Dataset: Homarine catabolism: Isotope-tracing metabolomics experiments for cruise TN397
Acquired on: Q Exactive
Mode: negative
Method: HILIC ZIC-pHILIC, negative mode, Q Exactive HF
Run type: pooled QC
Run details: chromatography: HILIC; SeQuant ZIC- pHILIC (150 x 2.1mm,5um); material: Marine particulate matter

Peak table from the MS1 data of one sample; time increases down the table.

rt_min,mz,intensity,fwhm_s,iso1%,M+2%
10.78,148.8628,5.0e4,37,-,-
10.79,96.9204,7.5e4,13,-,-
10.81,110.9249,4.4e5,8,11,69
10.81,94.9239,4.0e5,10,-,-
10.81,146.8658,1.4e5,43,-,-
10.81,144.8687,1.4e5,54,-,-
10.81,126.9025,1.2e5,10,-,-
10.81,189.0875,6.7e4,9,-,-
10.81,108.9008,5.2e4,10,-,-
10.82,118.0498,2.5e5,10,-,-
10.82,128.8996,8.8e4,8,-,-
10.82,114.9193,8.0e4,22,-,-
10.84,99.0187,9.2e4,7,-,-
10.86,80.9639,3.3e5,7,-,-
10.86,134.8825,1.8e5,8,-,-
10.86,219.0452,9.7e4,9,-,-
10.86,100.9699,5.9e4,30,-,-
10.86,108.9363,5.8e4,14,-,-
10.87,155.9102,5.1e5,4,-,-
10.87,157.9073,3.9e5,4,-,-
10.87,217.0481,3.6e5,9,-,-
10.87,219.9268,2.6e5,4,-,-
10.87,217.9297,2.2e5,4,-,-
10.87,286.9120,1.4e5,17,-,-
10.87,330.9192,1.1e5,4,-,-
10.87,159.9046,1.0e5,4,-,-
10.87,79.9561,1.0e5,9,-,-
10.87,94.9559,9.0e4,9,-,-
10.87,312.9086,7.4e4,5,-,-
10.87,199.0043,6.5e4,7,-,-
10.89,128.0314,5.5e5,12,-,-
10.89,210.9312,4.8e5,15,-,-
10.89,134.8936,4.3e5,9,-,-
10.89,92.9588,2.6e5,9,-,-
10.89,91.0208,1.8e5,4,-,-
10.89,245.0432,1.6e5,7,-,-
10.89,253.0930,1.2e5,11,-,-
10.89,136.8907,1.0e5,9,-,-
10.89,181.9652,8.3e4,7,-,-
10.89,132.8668,6.2e4,11,-,-
10.89,288.9089,6.0e4,24,-,-
10.89,135.8937,5.7e4,8,-,-
10.90,122.0348,2.0e5,14,-,-
10.90,209.9337,1.5e5,9,-,-
10.90,181.0711,1.1e5,10,-,-
10.90,113.0344,8.9e4,8,-,-
10.90,160.0620,5.7e4,6,-,-
10.92,169.8333,7.1e4,10,-,-
10.95,119.0604,5.1e4,18,-,-
10.97,61.0174,4.0e5,10,-,-
10.97,116.9274,1.6e5,8,-,-
10.97,88.0028,8.3e4,8,-,-
10.97,74.9607,5.3e4,21,-,-
10.97,61.0267,5.0e4,13,-,-
10.98,115.0753,2.5e5,26,-,-
10.98,123.0553,1.9e5,13,-,-
10.98,122.0348,1.9e5,8,-,-
10.98,330.0610,8.2e4,11,-,-
10.98,61.0430,5.0e4,14,-,-
11.00,91.0290,5.9e5,15,-,-
11.00,93.0334,1.8e5,10,-,-
11.00,61.0044,6.0e4,9,-,-
11.00,150.0300,5.2e4,35,-,-
11.01,87.0439,2.5e5,20,-,-
11.03,90.9701,4.9e5,11,-,-
11.06,154.0613,1.2e5,13,-,-
11.06,232.9244,8.4e4,22,-,-
11.08,214.0801,7.7e4,19,-,-
11.08,112.0141,5.1e4,15,-,-
11.09,122.0348,2.6e5,9,-,-
11.09,95.9749,2.4e5,16,-,-
11.09,135.0666,6.8e4,26,-,-
11.09,162.0777,5.6e4,18,-,-
11.09,140.9646,5.5e4,21,-,-
11.11,174.0778,5.2e4,11,-,-
11.13,76.9868,1.2e5,14,-,-
11.13,165.0398,1.0e5,14,-,-
11.13,98.0348,6.6e4,24,-,-
11.13,108.0385,4.9e4,40,-,-
11.14,321.0494,9.2e4,19,-,-
11.14,145.0133,7.9e4,8,-,-
11.14,82.9598,5.0e4,18,-,-
11.16,105.0446,3.4e5,37,-,-
11.16,121.0396,1.4e5,28,-,-
11.16,174.9540,5.9e4,19,-,-
11.16,185.0825,5.7e4,20,-,-
11.16,200.0936,5.4e4,17,-,-
11.16,110.0236,5.4e4,25,-,-
11.16,119.0604,5.4e4,14,-,-
11.16,205.0719,5.3e4,11,-,-
11.16,201.0776,5.2e4,30,-,-
11.20,85.0283,2.7e5,16,-,-
11.23,122.0348,2.0e5,6,-,-
11.23,280.1039,1.7e5,9,-,-
11.23,191.0558,7.6e4,14,-,-
11.25,312.1303,2.2e5,12,16,-
11.25,289.0416,1.1e5,9,-,-
11.25,237.0614,7.5e4,15,-,-
11.25,130.0217,6.1e4,9,-,-
11.25,286.1065,5.8e4,11,-,-
11.26,535.1516,1.8e5,6,-,-
11.26,441.0375,1.5e5,8,-,-
11.28,143.1068,1.4e5,34,-,-
11.28,139.0503,6.3e4,18,-,-
11.30,289.0543,8.3e4,11,-,-
11.33,331.1147,2.4e5,9,-,-
11.33,178.0364,9.8e4,12,-,-
11.34,88.0392,3.0e5,8,-,-
11.34,195.0504,2.6e5,11,-,-
11.34,170.9961,7.0e4,74,-,-
11.36,127.0502,1.3e5,12,-,-
11.36,112.0393,4.9e4,28,-,-
11.37,241.0119,5.8e4,7,-,-
11.37,167.0429,5.5e4,5,-,-
11.39,131.0452,3.4e5,8,-,-
11.39,173.0449,2.7e5,8,-,-
11.39,113.0345,8.4e4,27,-,-
11.42,76.9868,3.0e5,4,-,-
11.43,115.0389,2.4e5,17,-,-
11.43,129.0547,7.9e4,19,-,-
11.43,73.0157,5.8e4,41,-,-
11.45,219.0507,1.1e5,7,-,-
11.47,66.0084,3.1e5,7,-,-
11.47,243.0986,1.4e5,13,-,-
11.48,98.0236,1.8e5,55,-,-
11.48,104.0242,7.7e4,29,-,-
11.48,174.0666,6.7e4,13,-,-
11.48,164.0821,5.4e4,20,-,-
11.50,61.0174,4.8e5,11,-,-
11.50,183.0669,6.2e4,39,-,-
11.51,148.9610,6.6e4,17,-,-
11.51,134.9809,5.2e4,10,-,-
11.53,132.9833,1.3e5,18,-,-
11.53,214.0814,9.2e4,10,-,-
11.53,117.0446,4.9e4,11,-,-
11.54,82.9598,6.0e4,31,-,-
11.56,71.0126,4.0e5,12,-,-
11.56,140.9646,7.3e4,17,-,-
11.57,318.0960,5.3e5,11,-,-
11.57,171.0056,4.7e5,11,-,-
11.57,197.0215,1.3e5,11,-,-
11.57,146.0351,7.9e4,19,-,-
11.57,139.0503,7.1e4,30,-,-
11.57,216.0888,7.0e4,41,-,-
11.57,108.0385,6.9e4,24,-,-
11.57,210.0780,6.7e4,17,-,-
11.57,166.0614,5.8e4,17,-,-
11.57,92.0324,5.8e4,50,-,-
11.57,148.0619,5.7e4,13,-,-
11.57,156.0558,5.5e4,13,-,-
11.57,117.0910,5.3e4,55,-,-
11.59,211.9120,4.9e4,9,-,-
11.60,292.0724,9.4e4,11,-,-
11.60,242.0798,7.4e4,13,-,-
11.60,78.9579,7.2e4,13,-,-
11.60,91.0389,6.7e4,65,-,-
11.62,122.0348,3.3e5,21,-,-
11.62,161.0449,1.7e5,17,-,-
11.62,256.0955,1.2e5,12,-,-
11.62,215.0325,7.0e4,22,-,-
11.62,146.0543,5.9e4,5,-,-
11.62,164.0457,5.1e4,22,-,-
11.62,191.0562,4.9e4,22,-,-
11.63,104.0342,5.0e5,8,-,-
11.63,235.9533,9.3e4,23,-,-
11.63,278.0006,8.9e4,6,-,-
11.63,135.9699,6.0e4,23,-,-
11.63,167.0568,5.3e4,67,-,-
11.66,61.0358,1.1e5,25,-,-
11.66,61.0043,7.1e4,27,-,-
11.66,211.9309,5.4e4,13,-,-
11.68,173.9568,3.6e5,15,20,-
11.68,174.9540,2.8e5,13,-,-
11.68,156.9431,8.5e4,6,-,-
11.68,152.9702,7.7e4,22,-,-
11.68,364.8892,6.5e4,5,-,-
11.68,80.0106,5.4e4,12,-,-
11.69,310.9023,2.0e5,10,-,-
11.69,288.9091,1.4e5,8,-,-
11.69,209.9337,1.3e5,16,-,-
11.69,292.8917,1.1e5,11,-,-
11.69,61.0273,1.0e5,13,-,-
11.71,232.9244,4.4e5,11,-,-
11.71,286.9121,3.0e5,10,-,-
11.71,147.0291,1.1e5,19,-,-
11.71,77.9684,9.1e4,24,-,-
11.71,185.0824,6.3e4,18,-,-
11.72,210.9313,5.3e5,14,-,-
11.72,134.9595,2.1e5,26,-,-
11.72,96.9836,1.9e5,23,-,-
11.72,155.9461,1.2e5,15,-,-
11.72,233.9241,6.7e4,12,-,-
11.72,150.9372,5.9e4,12,-,-
11.74,116.9274,2.8e5,75,-,-
11.74,283.2643,1.4e5,47,-,-
11.74,130.9563,1.0e5,19,-,-
11.74,164.0709,8.7e4,13,-,-
11.74,287.9116,5.6e4,7,-,-
11.74,212.9373,5.4e4,9,-,-
11.74,132.9533,5.2e4,11,-,-
11.76,237.1242,1.1e5,36,-,-
11.76,78.9656,9.3e4,14,-,-
11.77,188.0558,2.4e5,16,-,-
11.77,194.9054,2.2e5,20,-,-
11.77,61.0042,9.5e4,4,-,-
11.77,103.0389,5.1e4,14,-,-
11.79,61.0006,5.6e5,10,-,-
11.80,112.0141,7.3e4,12,-,-
11.82,211.0373,3.2e5,11,-,-
11.82,346.0560,1.7e5,22,-,-
11.83,95.0603,5.5e4,20,-,-
11.85,122.0348,5.3e5,5,-,-
11.85,66.0085,5.3e5,5,-,-
11.85,76.9868,3.7e5,4,-,-
11.85,90.0086,3.1e5,5,-,-
11.85,108.0191,2.8e5,5,-,-
11.85,186.0778,2.4e5,5,-,-
11.85,84.0191,2.3e5,4,-,-
11.85,125.0346,2.1e5,9,-,-
11.85,134.0714,1.6e5,4,-,-
11.85,138.0299,1.3e5,4,-,-
11.85,152.0457,1.2e5,18,-,-
11.85,140.0455,1.1e5,5,-,-
11.85,164.0456,9.3e4,5,-,-
11.85,135.0666,9.1e4,14,-,-
11.85,94.0035,8.6e4,6,-,-
11.85,257.9391,8.6e4,7,-,-
11.85,157.0113,5.1e4,60,-,-
11.85,115.0057,5.1e4,9,-,-
11.86,93.0334,2.7e5,108,-,-
11.86,168.0270,2.1e5,18,-,-
11.86,84.0079,1.9e5,70,-,-
11.86,63.9994,9.1e4,158,-,-
11.86,147.0512,7.1e4,19,-,-
11.86,129.0296,5.9e4,18,-,-
11.86,397.9884,5.5e4,12,-,-
11.88,320.0111,2.5e5,16,-,-
11.88,143.0345,6.2e4,10,-,-
11.88,132.9932,6.1e4,7,-,-
11.89,181.0135,1.7e5,12,-,-
11.89,103.0582,1.2e5,16,-,-
11.89,214.0798,9.5e4,16,-,-
11.91,74.0235,3.7e5,18,-,-
11.91,122.0346,1.9e5,4,-,-
11.91,315.0809,7.1e4,13,-,-
11.92,61.0367,9.4e4,18,-,-
11.92,147.0422,7.9e4,15,-,-
11.92,129.0183,6.6e4,16,-,-
11.92,205.1593,6.2e4,94,-,-
11.94,101.0596,2.0e5,104,-,-
11.94,315.0686,1.8e5,12,-,-
11.94,115.0290,4.9e4,17,-,-
11.95,202.0030,9.1e4,22,-,-
11.97,272.0542,6.8e4,14,-,-
11.98,116.0343,5.2e4,14,-,-
12.00,87.0440,3.1e5,109,-,-
12.00,194.9963,1.5e5,15,-,-
12.00,179.0568,5.4e4,5,-,-
12.01,186.0252,2.9e5,19,-,-
12.04,122.0349,3.6e5,10,-,-
12.04,131.0355,3.1e5,5,-,-
12.04,96.0555,1.7e5,56,-,-
12.04,61.0270,1.0e5,56,-,-
12.04,217.0827,7.7e4,19,-,-
12.04,200.0937,6.6e4,11,-,-
12.04,93.0447,5.4e4,21,-,-
12.06,318.0583,4.6e5,14,-,-
12.06,61.0174,4.5e5,8,-,-
12.06,133.0397,9.5e4,45,-,-
12.06,257.9391,6.6e4,9,-,-
12.06,132.0193,5.4e4,11,-,-
12.09,319.0505,1.9e5,17,-,-
12.09,91.0388,5.7e4,17,-,-
12.11,214.0806,8.9e4,9,-,-
12.11,159.0294,6.3e4,58,-,-
12.12,82.9598,5.9e4,34,-,-
12.14,341.1090,4.3e5,12,-,-
12.14,319.0596,8.9e4,17,-,-
12.14,155.9461,5.3e4,22,-,-
12.15,122.0348,3.1e5,5,-,-
12.15,213.0735,9.7e4,7,-,-
12.15,377.0856,8.1e4,11,-,-
12.15,185.0826,6.2e4,12,-,-
12.18,183.0670,5.9e4,20,-,-
12.18,156.0558,5.8e4,23,-,-
12.18,339.0243,5.4e4,11,-,-
12.20,215.0093,4.9e4,13,-,-
12.21,122.0348,2.8e5,6,-,-
12.21,342.1123,5.8e4,12,-,-
12.23,160.0607,2.4e5,12,-,-
12.23,173.9567,1.8e5,26,-,-
12.23,131.0815,1.1e5,9,-,-
12.23,61.0368,7.5e4,12,-,-
12.24,174.0877,8.4e4,9,-,-
12.26,286.9120,6.6e4,22,-,-
12.26,61.0430,6.0e4,23,-,-
12.26,117.0910,5.5e4,14,-,-
12.26,200.0937,5.3e4,14,-,-
12.27,76.9868,2.3e5,9,-,-
12.27,61.0271,9.2e4,11,-,-
12.27,174.0778,6.6e4,41,-,-
12.27,152.9703,6.4e4,19,-,-
12.27,196.0624,6.0e4,7,-,-
12.29,61.0166,5.7e5,6,-,-
12.29,116.0343,6.9e4,14,-,-
12.29,187.0242,6.2e4,9,-,-
12.29,146.0543,5.6e4,12,-,-
12.29,204.0884,5.1e4,14,-,-
12.32,61.0013,2.7e5,6,-,-
12.32,232.9244,1.1e5,25,-,-
12.32,61.0039,7.3e4,6,-,-
12.32,166.0284,4.9e4,11,-,-
12.34,172.0095,1.2e5,12,-,-
12.34,115.0026,8.1e4,17,-,-
12.34,179.0567,6.4e4,12,-,-
12.34,200.0573,5.3e4,12,-,-
12.37,88.0392,2.6e5,13,-,-
12.37,213.0735,8.7e4,11,-,-
12.37,135.9700,5.0e4,55,-,-
12.38,182.0579,5.8e4,21,-,-
12.38,78.9579,5.4e4,39,-,-
12.40,171.1383,5.7e4,19,-,-
12.41,244.0590,6.6e4,23,-,-
12.43,113.0233,5.0e4,22,-,-
12.46,429.1250,6.3e4,10,-,-
12.47,214.0808,8.3e4,8,-,-
12.49,115.0138,4.9e4,33,-,-
12.51,80.9156,5.1e5,4,-,-
12.51,122.0348,3.8e5,13,-,-
12.51,133.0509,3.3e5,61,-,-
12.51,134.8936,1.3e5,6,-,-
12.51,179.0567,1.1e5,6,-,-
12.51,257.9391,7.7e4,22,-,-
12.51,200.0937,6.5e4,6,-,-
12.51,94.0399,6.3e4,27,-,-
12.51,146.0544,6.3e4,11,-,-
12.51,191.0932,5.9e4,41,-,-
12.51,94.9559,5.9e4,10,-,-
12.51,205.0726,5.7e4,20,-,-
12.51,108.9363,4.9e4,10,-,-
12.52,157.0113,6.7e4,34,-,-
12.55,61.0011,3.5e5,5,-,-
12.55,100.9844,1.2e5,106,-,-
12.58,91.0209,2.3e5,218,-,-
12.60,165.0186,1.2e5,15,-,-
12.60,306.0499,8.0e4,6,-,-
12.68,129.0183,8.8e4,21,-,-
12.68,215.0094,5.3e4,14,-,-
12.72,80.0106,6.0e4,79,-,-
12.74,171.0057,2.9e5,18,-,-
12.78,147.0290,6.0e5,13,-,-
12.78,61.0017,2.7e5,7,-,-
12.78,99.0076,6.9e4,6,-,-
12.80,122.0349,4.3e5,11,-,-
12.80,137.0346,1.4e5,69,-,-
12.80,228.0888,6.2e4,6,-,-
12.80,93.0446,5.9e4,18,-,-
12.80,122.0712,5.4e4,7,-,-
12.81,73.0283,2.7e5,204,-,-
12.83,118.0216,8.2e4,8,-,-
12.83,103.0389,5.4e4,27,-,-
12.83,97.0032,5.1e4,18,-,-
12.86,93.0195,7.0e4,33,-,-
12.86,606.0747,5.0e4,8,-,-
12.89,122.0348,4.1e5,4,-,-
12.89,323.0288,1.0e5,12,-,-
12.92,167.9964,1.2e5,11,-,-
12.94,61.0360,9.1e4,53,-,-
12.94,275.1251,8.6e4,11,-,-
12.94,68.0242,6.8e4,29,-,-
12.94,96.0192,5.3e4,23,-,-
12.95,145.0133,5.4e5,10,8,-
12.95,101.0232,3.3e5,18,-,-
12.95,61.0271,9.8e4,30,-,-
12.98,81.0446,5.6e5,25,-,-
12.98,133.0509,3.7e5,16,-,-
12.98,341.1091,1.3e5,10,-,-
12.98,210.0591,1.3e5,33,-,-
12.98,119.0352,6.5e4,17,-,-
12.98,149.0540,6.0e4,8,-,-
12.98,203.0933,5.8e4,16,-,-
12.98,276.9887,5.4e4,7,-,-
13.00,76.9688,3.6e5,70,-,-
13.00,213.0735,1.1e5,28,-,-
13.00,174.0665,7.5e4,18,-,-
13.00,169.0512,5.4e4,16,-,-
13.01,101.0596,1.9e5,75,-,-
13.01,156.9424,5.7e4,70,-,-
13.04,76.9902,2.5e5,56,-,-
13.04,92.0494,1.4e5,132,-,-
13.06,177.0398,3.6e5,10,-,-
13.06,61.0043,1.2e5,9,-,-
13.06,257.9390,7.2e4,7,-,-
13.08,141.0296,6.5e4,14,-,-
13.09,124.0465,5.7e4,28,-,-
13.09,167.0568,5.6e4,46,-,-
13.11,214.0793,9.5e4,10,-,-
13.12,61.0012,2.7e5,10,-,-
13.12,415.1459,8.2e4,11,-,-
13.15,215.0093,5.7e4,13,-,-
